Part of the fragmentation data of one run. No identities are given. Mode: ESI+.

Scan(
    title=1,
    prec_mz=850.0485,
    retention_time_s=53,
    masses=[808.0056, 850.0574, 808.9966, 810.0071, 808.1862, 570.3062, 731.1552, 185.9473, 565.9559, 232.9312, 238.9442, 644.2485, 143.0560, 686.7828, 636.9771, 449.9352, 622.0225, 675.9703, 521.9646, 708.5334, 320.9330, 440.9932],
    heights=[100, 51, 43, 42, 36, 27, 27, 25, 24, 24, 24, 24, 23, 23, 23, 21, 21, 21, 20, 20, 20, 20]
)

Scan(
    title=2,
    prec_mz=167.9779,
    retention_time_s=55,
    masses=[167.9781, 142.9845, 144.9633, 84.9584, 144.9957, 149.9660, 126.0511, 143.9800, 151.0969, 152.1025, 80.9416, 125.9840, 125.9702, 126.9746, 125.0886, 132.9558, 143.9979, 163.0117, 151.9627, 164.0439, 139.9856, 140.9874],
    heights=[100, 39, 35, 33, 30, 30, 28, 28, 27, 27, 26, 26, 25, 25, 24, 22, 22, 22, 21, 21, 20, 20]
)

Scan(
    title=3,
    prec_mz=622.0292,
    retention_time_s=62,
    masses=[622.0266, 331.9554, 495.0031, 291.0049, 268.9498, 181.0986, 285.9633, 373.9697, 543.1404, 393.9613, 467.5021, 255.0106, 338.7606, 551.1112, 248.9198, 269.9353, 455.9973, 538.0186, 229.9180, 287.9334, 351.9652, 501.5090],
    heights=[100, 26, 24, 21, 20, 19, 18, 18, 18, 17, 17, 16, 16, 16, 15, 15, 15, 15, 14, 14, 14, 14]
)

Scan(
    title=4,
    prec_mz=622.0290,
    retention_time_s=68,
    masses=[622.0264, 549.8811, 270.9332, 400.7909, 409.4303, 289.9450, 274.9338, 354.8065, 267.9471, 436.8359, 478.0053, 182.9661, 309.9525, 431.8802, 245.9525, 413.9798, 351.9597, 286.9870, 561.0424, 357.7749, 312.9301, 584.2684],
    heights=[100, 30, 27, 27, 24, 24, 23, 22, 22, 22, 21, 21, 21, 21, 20, 20, 20, 19, 18, 17, 17, 17]
)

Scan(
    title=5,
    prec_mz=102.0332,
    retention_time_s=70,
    masses=[88.0214, 79.0141, 84.9572, 97.0272, 102.0368, 91.0220],
    heights=[100, 55, 49, 43, 32, 15]
)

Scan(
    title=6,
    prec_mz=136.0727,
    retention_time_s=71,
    masses=[136.0723, 126.0423, 124.0502, 91.0551, 113.9647, 117.0954, 104.0327, 129.9493],
    heights=[100, 71, 70, 56, 51, 47, 8, 5]
)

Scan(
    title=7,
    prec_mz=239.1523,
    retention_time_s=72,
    masses=[198.0455, 151.9705, 149.1310, 158.9433, 195.1230, 196.9921, 215.0694, 121.0593, 124.9733, 188.9363, 211.9898, 179.0372, 89.0601, 177.1111, 178.9255, 116.9622, 204.9313, 129.0739, 146.8405, 158.0747, 176.8968, 233.8093],
    heights=[100, 63, 62, 57, 53, 53, 51, 49, 48, 48, 47, 42, 40, 40, 40, 34, 33, 22, 16, 9, 5, 5]
)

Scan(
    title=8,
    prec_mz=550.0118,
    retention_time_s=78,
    masses=[526.9948, 361.8928, 229.9333, 519.4932, 133.9870, 360.9328, 420.9754, 543.0251, 115.9579, 133.9686, 411.9803, 431.7804, 475.3332, 149.0139, 487.9296, 265.8745, 527.5151, 413.8427, 347.9784, 136.1196, 490.9337, 450.9807],
    heights=[100, 87, 74, 68, 59, 57, 55, 53, 52, 51, 51, 51, 49, 47, 47, 46, 44, 43, 42, 40, 40, 39]
)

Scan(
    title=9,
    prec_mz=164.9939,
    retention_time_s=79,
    masses=[149.0843, 140.9873, 146.9388, 142.9606, 142.0279, 84.9607, 134.9531, 124.0866, 146.9943, 137.9864, 125.9839, 124.9529],
    heights=[100, 98, 90, 89, 81, 78, 71, 60, 60, 57, 54, 38]
)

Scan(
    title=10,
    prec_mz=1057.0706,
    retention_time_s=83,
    masses=[944.0128, 945.0070, 795.5342, 1031.9253, 196.1078, 96.9697, 545.9666, 660.7164, 922.0159, 136.0733, 139.0440, 734.6038, 917.9663, 925.6566, 946.0192, 946.0925, 722.7592, 964.3978, 1015.9506, 137.0747, 933.6645, 910.3441],
    heights=[100, 81, 35, 35, 31, 31, 30, 29, 28, 27, 26, 26, 22, 22, 22, 22, 21, 19, 16, 14, 14, 9]
)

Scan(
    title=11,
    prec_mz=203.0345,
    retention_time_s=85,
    masses=[162.0101, 163.0021, 110.1050, 144.9930, 102.9726, 143.9962, 175.9559, 180.0114, 186.0254, 187.0491, 136.0732, 167.9989, 160.9693, 176.0113, 197.8153, 135.9734, 181.0238, 85.9833, 163.0876, 199.0672, 104.9613],
    heights=[100, 79, 75, 65, 62, 62, 61, 59, 59, 52, 50, 48, 45, 37, 32, 30, 30, 25, 13, 10, 5]
)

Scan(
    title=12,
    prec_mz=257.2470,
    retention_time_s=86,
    masses=[239.1494, 257.2496, 205.1808, 239.9924, 89.0581, 204.9559, 228.0105, 107.0821, 247.9420, 199.0642, 239.0631, 215.1090, 215.9847, 250.9187, 212.9973, 200.2019, 193.9999, 126.9878, 155.9737, 193.1562, 175.1760, 200.7621],
    heights=[100, 83, 61, 58, 54, 52, 52, 50, 48, 47, 46, 45, 44, 44, 39, 35, 35, 33, 28, 18, 4, 4]
)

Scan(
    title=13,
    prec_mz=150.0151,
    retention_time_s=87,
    masses=[113.9685, 91.0539, 89.0578, 110.0089, 132.0027],
    heights=[100, 90, 78, 76, 62]
)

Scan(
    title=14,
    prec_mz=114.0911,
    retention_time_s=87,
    masses=[114.0901, 96.0805, 112.0262, 81.9444, 97.0616, 97.0283],
    heights=[100, 11, 7, 5, 4, 2]
)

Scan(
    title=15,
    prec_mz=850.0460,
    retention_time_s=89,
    masses=[807.9933, 850.0579, 675.9825, 586.0420, 620.8214, 707.9177, 228.9123, 809.0054, 737.8130, 373.0017, 763.1110, 767.6708, 254.9695, 401.9493, 303.0140, 250.9127, 614.0582, 716.8911, 543.9579, 563.9645, 609.9759, 440.0239],
    heights=[100, 60, 39, 36, 30, 30, 29, 27, 26, 25, 24, 24, 24, 24, 23, 23, 22, 22, 22, 22, 22, 21]
)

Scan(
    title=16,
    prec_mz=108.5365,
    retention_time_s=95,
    masses=[86.0074, 86.9967, 86.9374, 77.9960],
    heights=[100, 98, 94, 85]
)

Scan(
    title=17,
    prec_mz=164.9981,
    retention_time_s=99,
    masses=[142.0330, 131.0691, 110.9770, 123.0205, 140.9781, 144.9816, 159.9700, 84.9542, 164.9954, 96.9602, 141.9809, 130.9690, 97.9337, 129.1347],
    heights=[100, 95, 90, 86, 83, 81, 81, 76, 71, 59, 58, 46, 8, 8]
)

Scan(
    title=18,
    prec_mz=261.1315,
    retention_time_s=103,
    masses=[261.1343, 179.9852, 242.9933, 236.9812, 109.0646, 221.9903, 144.9934, 217.9124, 143.9968, 162.0110, 244.7288, 254.9542, 203.0341, 221.0670, 215.9680, 203.9985, 182.8801],
    heights=[100, 54, 54, 52, 50, 50, 46, 45, 42, 41, 41, 40, 39, 32, 32, 24, 20]
)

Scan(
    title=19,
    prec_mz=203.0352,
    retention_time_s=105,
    masses=[143.9969, 130.0874, 181.0213, 180.0143, 84.9559, 161.0426, 76.0417, 179.9822, 162.9760, 132.9695, 133.9709, 162.0177, 101.9483, 97.9885, 116.9769, 186.0011, 185.0831, 114.9642, 186.9840],
    heights=[100, 86, 82, 71, 60, 60, 59, 53, 52, 50, 50, 49, 45, 41, 41, 41, 39, 38, 34]
)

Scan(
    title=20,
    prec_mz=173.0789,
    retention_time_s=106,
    masses=[150.0153, 173.0784, 109.0394, 87.0485, 114.0882, 115.0920, 88.0494, 134.0536, 155.9762, 132.0036, 126.0040, 109.0664, 157.0483, 80.9433, 133.0633, 126.9520, 151.9404, 130.9640, 131.9259, 114.1321],
    heights=[100, 58, 53, 51, 49, 49, 47, 46, 45, 45, 38, 37, 37, 35, 35, 33, 31, 30, 24, 11]
)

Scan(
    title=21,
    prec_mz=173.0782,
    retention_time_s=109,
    masses=[173.0768, 114.0899, 95.0843, 132.0056, 115.0918, 144.9635, 144.9831, 168.9818, 151.9916, 149.8617, 114.0533, 113.9599, 156.9732, 150.0139, 115.9937, 123.9721, 156.9981],
    heights=[100, 72, 46, 44, 43, 43, 40, 40, 37, 36, 33, 31, 27, 26, 19, 4, 4]
)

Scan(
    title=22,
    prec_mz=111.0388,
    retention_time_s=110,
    masses=[97.0277, 87.0015, 99.0104, 109.0378, 77.9939, 96.0086, 96.0729, 88.0227, 97.9902, 95.9501, 90.0190, 100.9866, 97.8859, 87.0632, 87.0762, 98.0178, 98.9174],
    heights=[100, 71, 61, 38, 30, 28, 26, 25, 24, 24, 23, 21, 10, 9, 8, 5, 4]
)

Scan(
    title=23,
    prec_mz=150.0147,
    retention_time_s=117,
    masses=[150.0150, 132.0036, 123.9723, 128.0160, 125.9705, 146.0266, 89.0559, 118.0327, 123.0796, 130.9731, 132.0629, 83.0406],
    heights=[100, 66, 56, 49, 48, 46, 44, 39, 39, 38, 20, 5]
)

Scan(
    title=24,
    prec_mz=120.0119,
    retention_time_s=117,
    masses=[88.0193, 111.9400, 102.9685, 84.9576, 97.0284, 97.9904, 112.9901, 98.9670, 109.1099, 107.0883, 120.0088, 109.0726, 80.0229],
    heights=[100, 74, 71, 70, 59, 47, 44, 43, 37, 17, 16, 14, 7]
)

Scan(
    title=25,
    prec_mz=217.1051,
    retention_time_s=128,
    masses=[217.1036, 123.1192, 164.1045, 140.9893, 211.9249, 176.9257, 154.9893, 158.9198, 199.9431, 149.9811, 172.1028, 179.0042, 177.9816, 194.9395, 195.0619, 149.0354, 158.0845, 193.9500, 175.9635, 95.0835, 175.9846, 195.0258],
    heights=[100, 18, 15, 14, 14, 13, 12, 12, 12, 12, 12, 12, 11, 11, 10, 10, 10, 10, 9, 9, 9, 9]
)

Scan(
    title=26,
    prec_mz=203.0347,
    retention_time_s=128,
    masses=[162.0049, 143.9943, 140.9893, 186.0766, 144.9904, 178.9989, 160.9590, 181.0104, 203.0361, 128.9512, 106.0803, 114.9704, 163.0061, 116.9701, 130.0054],
    heights=[100, 31, 27, 26, 24, 24, 23, 23, 23, 23, 22, 22, 20, 19, 17]
)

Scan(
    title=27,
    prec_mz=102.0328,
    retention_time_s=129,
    masses=[88.0224, 79.0161, 97.0277, 91.0249, 84.9610, 100.0294, 88.1080, 85.0472, 100.0854, 90.0831],
    heights=[100, 49, 49, 32, 19, 16, 13, 12, 5, 4]
)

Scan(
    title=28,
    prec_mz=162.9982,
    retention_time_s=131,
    masses=[139.9818, 143.9986, 162.9984, 145.0407, 149.9811, 148.9869, 97.9903, 140.9812, 122.9692, 142.1058, 116.0002, 122.0582, 84.9685, 138.9851, 86.9186, 115.9724, 140.0701, 140.1407],
    heights=[100, 41, 39, 37, 36, 34, 33, 33, 30, 28, 27, 26, 25, 22, 16, 14, 10, 9]
)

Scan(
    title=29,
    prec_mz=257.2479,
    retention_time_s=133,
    masses=[239.1465, 257.2475, 177.1023, 216.0257, 98.9868, 239.1770, 195.0232, 195.1315, 165.0612, 218.0027, 123.1149, 236.0082, 235.0776],
    heights=[100, 60, 59, 45, 43, 42, 37, 34, 33, 30, 29, 14, 13]
)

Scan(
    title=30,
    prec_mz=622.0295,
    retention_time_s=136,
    masses=[622.0302, 311.9419, 459.8562, 558.0172, 355.9338, 582.8646, 115.0345, 539.9996, 474.3190, 335.9670, 172.0952, 477.9849, 331.9523, 371.9693, 248.9136, 284.8918, 513.8549, 230.9079, 296.8540, 373.9082, 442.7387, 393.9732],
    heights=[100, 22, 20, 20, 19, 17, 17, 16, 16, 15, 14, 14, 13, 13, 13, 13, 13, 12, 12, 12, 12, 12]
)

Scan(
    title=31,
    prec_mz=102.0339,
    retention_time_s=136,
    masses=[88.0222, 97.0270, 79.0155, 91.0267, 78.8886, 102.0325, 88.0027, 84.9584, 79.0989],
    heights=[100, 71, 55, 21, 18, 17, 16, 12, 6]
)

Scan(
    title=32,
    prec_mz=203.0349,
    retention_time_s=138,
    masses=[143.9969, 84.9575, 159.1129, 162.0040, 144.9881, 81.9552, 98.1025, 180.0207, 177.9817, 119.9586, 139.0672, 106.9545, 179.1134, 178.9751, 144.1060, 176.9884, 144.0655, 159.9667, 158.9600, 172.9829, 109.0995, 183.9268],
    heights=[100, 79, 64, 53, 52, 50, 50, 48, 47, 46, 46, 45, 45, 44, 41, 40, 39, 36, 33, 33, 31, 28]
)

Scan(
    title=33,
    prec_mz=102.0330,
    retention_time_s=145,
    masses=[88.0222, 79.0172, 81.0130, 97.0290, 75.0083, 84.9594, 92.1081, 87.0151, 100.0345, 79.0777],
    heights=[100, 78, 26, 24, 22, 18, 14, 9, 6, 6]
)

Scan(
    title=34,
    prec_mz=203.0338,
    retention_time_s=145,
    masses=[143.9924, 130.0935, 162.0110, 102.9725, 117.9701, 158.9801, 144.9921, 84.9576, 145.9378, 171.9726, 97.9904, 185.9684, 162.9973, 180.0212, 161.9918, 199.0082, 179.0004, 82.0237],
    heights=[100, 83, 71, 70, 70, 69, 58, 54, 54, 54, 52, 52, 48, 44, 38, 37, 34, 10]
)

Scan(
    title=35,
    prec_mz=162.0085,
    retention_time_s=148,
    masses=[139.9836, 162.0091, 137.0611, 144.0021, 105.0289, 127.9716, 109.9740, 155.9744, 125.9821, 116.9664, 107.0640, 84.9561, 80.9418, 121.9709],
    heights=[100, 73, 53, 37, 32, 29, 29, 26, 23, 22, 19, 18, 14, 14]
)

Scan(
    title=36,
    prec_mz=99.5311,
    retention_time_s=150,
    masses=[88.0234, 87.0036, 96.0169, 79.0163, 87.9658, 97.9927, 87.0729],
    heights=[100, 45, 33, 31, 28, 20, 9]
)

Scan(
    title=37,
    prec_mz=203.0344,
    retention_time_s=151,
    masses=[101.0631, 143.9975, 162.0061, 144.9935, 100.9872, 148.0983, 158.9958, 180.0190, 197.0115, 163.0018, 161.9881, 131.9767, 84.9543, 144.0998, 196.9584, 198.9697, 101.9827, 157.9971, 164.9929],
    heights=[100, 73, 57, 36, 32, 28, 28, 28, 28, 26, 25, 24, 23, 23, 22, 18, 17, 16, 3]
)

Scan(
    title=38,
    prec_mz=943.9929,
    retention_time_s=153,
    masses=[943.9924, 254.1007, 388.0532, 888.5396, 915.6370, 823.6317, 243.0456, 599.7037, 83.0208, 621.5406, 869.5590, 542.7245, 648.0580, 549.7130, 884.8039, 875.8670, 929.0839, 406.7392, 780.2049, 806.5692, 496.8547, 572.9816],
    heights=[100, 21, 15, 15, 15, 14, 14, 13, 13, 11, 11, 11, 11, 10, 10, 9, 9, 9, 9, 9, 8, 8]
)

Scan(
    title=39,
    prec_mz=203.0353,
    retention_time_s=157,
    masses=[143.9974, 162.0132, 173.1478, 181.9826, 197.1334, 170.0796, 144.9953, 178.9911, 151.9501, 160.9717, 181.0076, 203.0334, 162.9986, 160.9893, 157.0507, 139.9878, 152.0383],
    heights=[100, 81, 68, 68, 60, 56, 46, 43, 42, 41, 40, 38, 35, 32, 32, 30, 18]
)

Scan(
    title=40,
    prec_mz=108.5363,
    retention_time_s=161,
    masses=[87.0027, 96.0086, 97.0283, 98.0120],
    heights=[100, 75, 59, 58]
)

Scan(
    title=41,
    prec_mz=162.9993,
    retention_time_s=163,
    masses=[162.9973, 139.9812, 143.9988, 140.9822, 117.9723, 149.9788, 138.9899, 84.9576],
    heights=[100, 95, 65, 62, 44, 38, 30, 28]
)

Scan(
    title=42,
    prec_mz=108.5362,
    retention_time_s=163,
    masses=[87.0029, 99.0106, 105.0162, 106.0334, 97.9884, 97.0264],
    heights=[100, 31, 27, 26, 25, 13]
)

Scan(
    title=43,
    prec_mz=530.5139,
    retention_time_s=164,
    masses=[519.0004, 433.4833, 427.8268, 248.9258, 197.0077, 390.7906, 232.8847, 330.9493, 381.0539, 339.2215, 399.9422, 454.9319, 401.8570, 440.7701, 344.1940, 222.0012, 397.9249, 228.9090, 431.8167, 357.8414, 240.9295],
    heights=[100, 51, 42, 41, 37, 37, 36, 35, 34, 32, 31, 31, 29, 27, 26, 25, 25, 24, 24, 18, 4]
)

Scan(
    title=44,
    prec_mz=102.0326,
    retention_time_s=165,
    masses=[88.0216, 97.0271, 79.0164, 79.0829, 82.0182, 85.0620, 99.0283, 100.0319, 84.9557, 91.0008, 98.0769, 92.1118],
    heights=[100, 25, 24, 14, 13, 13, 13, 12, 9, 8, 6, 3]
)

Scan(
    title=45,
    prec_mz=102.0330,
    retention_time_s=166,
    masses=[79.0163, 97.0290, 88.0213, 89.0215, 84.9583, 100.0358, 91.8715, 89.0914],
    heights=[100, 80, 79, 33, 21, 18, 7, 3]
)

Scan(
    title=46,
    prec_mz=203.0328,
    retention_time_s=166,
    masses=[143.9974, 140.9892, 154.0625, 161.9644, 160.9816, 159.9691, 162.0039, 181.0087, 175.9661, 113.9684, 165.0405, 130.0847, 192.0165, 128.9511, 159.0049, 145.9736, 177.9762, 116.0001, 193.0704],
    heights=[100, 53, 49, 49, 47, 46, 46, 42, 41, 38, 36, 30, 30, 26, 22, 21, 11, 8, 4]
)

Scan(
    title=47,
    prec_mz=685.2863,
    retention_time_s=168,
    masses=[685.2844, 553.1847, 242.9674, 458.0836, 525.9623, 366.1555, 465.5004, 486.8047, 506.1987, 353.1368, 525.1920, 552.7639, 513.8766, 561.1250, 590.4916, 224.0706, 607.0663, 197.0718, 567.2263, 380.1616, 534.1419, 595.2405],
    heights=[100, 62, 58, 58, 52, 51, 50, 49, 47, 46, 46, 45, 44, 44, 44, 43, 43, 40, 40, 39, 39, 38]
)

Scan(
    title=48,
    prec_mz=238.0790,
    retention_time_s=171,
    masses=[238.0788, 84.9630, 158.0787, 170.0473, 179.9924, 148.0201, 85.1005, 233.9720, 134.0889, 169.0498, 219.9589, 97.9922, 133.0906, 145.1197, 187.0542, 126.8577, 180.9459, 235.0651, 121.0454, 175.0995, 218.1257, 220.0090],
    heights=[100, 48, 35, 34, 34, 31, 31, 30, 29, 29, 27, 26, 26, 26, 26, 24, 24, 24, 23, 23, 23, 22]
)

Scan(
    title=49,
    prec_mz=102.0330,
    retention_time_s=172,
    masses=[88.0223, 79.0164, 97.0268, 84.9594, 91.0293, 89.0240, 87.8945, 90.0191, 100.0313],
    heights=[100, 74, 30, 20, 9, 8, 7, 7, 6]
)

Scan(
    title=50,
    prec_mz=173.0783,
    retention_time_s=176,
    masses=[173.0800, 114.0951, 132.0019, 163.0697, 154.0578, 154.9821, 87.0466, 128.1105, 150.0129, 151.9404, 150.0299, 149.9374, 131.0140, 155.1091, 122.0143, 171.2121, 115.8376],
    heights=[100, 92, 85, 64, 58, 45, 41, 40, 38, 37, 28, 24, 20, 18, 17, 16, 4]
)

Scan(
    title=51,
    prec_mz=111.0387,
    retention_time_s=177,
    masses=[88.0217, 97.0280, 79.0193, 87.0021, 96.0029, 99.0066, 100.0280, 101.1207, 101.9802, 97.1028],
    heights=[100, 86, 45, 37, 32, 31, 31, 29, 29, 7]
)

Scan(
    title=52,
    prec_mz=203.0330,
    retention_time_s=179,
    masses=[180.0192, 162.0105, 143.9978, 101.0588, 180.9730, 181.9908, 140.0138, 196.9940, 142.9818, 163.9010, 163.0240, 84.9585, 163.0063, 172.0926, 97.9963, 144.9882, 167.1059, 178.9991, 130.0623, 102.9665, 160.9617, 139.9856],
    heights=[100, 79, 68, 58, 52, 52, 45, 43, 41, 41, 39, 38, 35, 35, 34, 34, 34, 34, 33, 31, 31, 30]
)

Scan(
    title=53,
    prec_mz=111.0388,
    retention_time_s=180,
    masses=[99.0167, 90.0099, 88.0213, 87.0061, 97.0266, 97.1304, 109.0437],
    heights=[100, 75, 66, 60, 37, 27, 16]
)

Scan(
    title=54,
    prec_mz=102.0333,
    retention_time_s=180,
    masses=[88.0226, 79.0178, 100.0333, 97.0285, 91.0257, 84.9596, 97.0952],
    heights=[100, 48, 32, 18, 15, 12, 4]
)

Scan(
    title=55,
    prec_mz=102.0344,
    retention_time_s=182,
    masses=[79.0166, 88.0246, 98.0260, 84.9596, 97.0268, 87.0709],
    heights=[100, 76, 54, 52, 48, 31]
)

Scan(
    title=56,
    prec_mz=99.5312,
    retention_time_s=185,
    masses=[88.0210, 97.0264, 79.0160, 86.9986, 74.9379],
    heights=[100, 73, 61, 43, 4]
)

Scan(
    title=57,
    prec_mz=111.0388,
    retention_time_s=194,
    masses=[88.0219, 97.0279, 79.0215, 99.0100, 89.0207, 109.0295, 77.9997, 87.9994, 91.0165, 79.0339],
    heights=[100, 72, 37, 33, 31, 30, 27, 25, 24, 12]
)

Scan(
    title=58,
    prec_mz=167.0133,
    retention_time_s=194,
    masses=[143.9970, 125.9887, 84.9571, 139.9838, 102.9733, 125.0868, 144.9673, 155.0595, 110.0095, 149.9965, 148.9707, 107.0641, 105.9745, 124.0869, 128.0841],
    heights=[100, 86, 54, 49, 41, 41, 38, 37, 32, 32, 29, 27, 26, 24, 10]
)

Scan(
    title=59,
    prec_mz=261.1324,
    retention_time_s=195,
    masses=[261.1324, 101.0592, 180.0175, 225.9987, 99.0407, 162.0092, 143.9972, 239.9258, 83.0211, 203.0337, 204.0244, 178.9946, 227.9907, 202.0922, 160.9271, 204.0442, 221.0526, 184.9025, 191.0382, 204.7748],
    heights=[100, 36, 32, 32, 31, 31, 30, 27, 23, 23, 22, 21, 21, 20, 19, 16, 16, 14, 14, 11]
)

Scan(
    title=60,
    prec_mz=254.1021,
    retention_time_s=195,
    masses=[230.0065, 183.1548, 195.9860, 239.1500, 89.0620, 181.0834, 235.1335, 173.1015, 177.1348, 154.9927, 213.0146, 152.9328, 193.9954, 97.0641, 171.0100, 172.0986, 175.1058, 232.8526, 133.0970, 133.0708, 214.0122, 219.1265],
    heights=[100, 90, 86, 74, 71, 65, 63, 62, 60, 52, 51, 49, 48, 46, 45, 45, 45, 42, 41, 37, 34, 34]
)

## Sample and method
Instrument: maXis
Method: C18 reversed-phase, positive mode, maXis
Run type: blank
Title: Skin of the Hadza - C18-LC-MS/MS Positive Polarity
Keywords: food, honey, plants, environment
